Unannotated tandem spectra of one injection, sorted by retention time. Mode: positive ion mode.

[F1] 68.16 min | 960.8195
big peaks, > 50 %: 910.0482 926.0895 943.1221 944.0641. mid-size peaks, 10–50 %: 605.8113 641.8810 643.8115 907.9833 924.1785 925.0697 942.2667. small peaks, ≤ 10 %: 577.5994 606.7713 625.7018 659.8303 669.7382 898.0707 903.0520 909.1406 927.1969.

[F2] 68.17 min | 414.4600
big peaks, > 50 %: 359.2134. small peaks, ≤ 10 %: 412.8654.

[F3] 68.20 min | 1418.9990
big peaks, > 50 %: 1400.8579 1402.7533. mid-size peaks, 10–50 %: 420.4605 435.9171 553.0035 555.7708 561.5095 678.7476 790.8345 816.9189 832.9600 848.8821 915.5425 924.2742 1018.1292 1075.4886 1077.2487 1209.2263 1249.1255 1272.8553 1360.4669 1401.7657.

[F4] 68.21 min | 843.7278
big peaks, > 50 %: 184.1390 658.8324 826.0377. mid-size peaks, 10–50 %: 827.0002. small peaks, ≤ 10 %: 657.8596 825.1863.

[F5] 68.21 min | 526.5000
big peaks, > 50 %: 507.8064.

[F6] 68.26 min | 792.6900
big peaks, > 50 %: 184.0731. mid-size peaks, 10–50 %: 493.4192 494.4287 495.4307 520.4437 521.4458 549.4774. small peaks, ≤ 10 %: 95.0857 185.0762 492.4128 519.4408 547.4661 548.4757 574.4904 575.4949 576.5057 577.5098 603.5243.

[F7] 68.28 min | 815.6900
big peaks, > 50 %: 184.1713 546.6754. mid-size peaks, 10–50 %: 545.6654 574.7242 630.8147 798.0117 798.9309. small peaks, ≤ 10 %: 519.7627 520.6362 544.6248 548.7543 572.7466 573.7682 780.8961 797.2844.

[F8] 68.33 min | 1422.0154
big peaks, > 50 %: 847.7847 848.7396 849.7799 850.8884. mid-size peaks, 10–50 %: 573.6617 574.6740 575.6740 576.7540 821.7616 822.6609 846.9111 873.6454 875.5231 876.6663 926.9440 1070.8394 1404.4171. small peaks, ≤ 10 %: 827.6267 870.9495 1363.3958 1392.4900 1405.4613.

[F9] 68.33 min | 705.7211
big peaks, > 50 %: 184.0732. mid-size peaks, 10–50 %: 398.3990. small peaks, ≤ 10 %: 124.9997 185.0772.

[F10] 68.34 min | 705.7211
big peaks, > 50 %: 184.1419 687.9632. mid-size peaks, 10–50 %: 564.7780 670.1119 687.1082 688.9019. small peaks, ≤ 10 %: 185.2380 574.9112 579.7018 607.8367 630.0825 645.9080 646.9483 647.9058 663.8291 673.0712 673.9487.

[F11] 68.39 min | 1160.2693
big peaks, > 50 %: 552.6069 553.6105 608.6694 609.6729. mid-size peaks, 10–50 %: 300.3261. small peaks, ≤ 10 %: 296.3311 356.3882.

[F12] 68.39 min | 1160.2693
big peaks, > 50 %: 552.8539 608.9097 609.8934. mid-size peaks, 10–50 %: 553.8463. small peaks, ≤ 10 %: 610.5632.

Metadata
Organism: Homo sapiens
Instrument: LTQ Orbitrap Velos
Method: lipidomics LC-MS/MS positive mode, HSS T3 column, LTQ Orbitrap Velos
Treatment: mock infection
Time: 0 h
Material: primary human airway epithelial cells
Project: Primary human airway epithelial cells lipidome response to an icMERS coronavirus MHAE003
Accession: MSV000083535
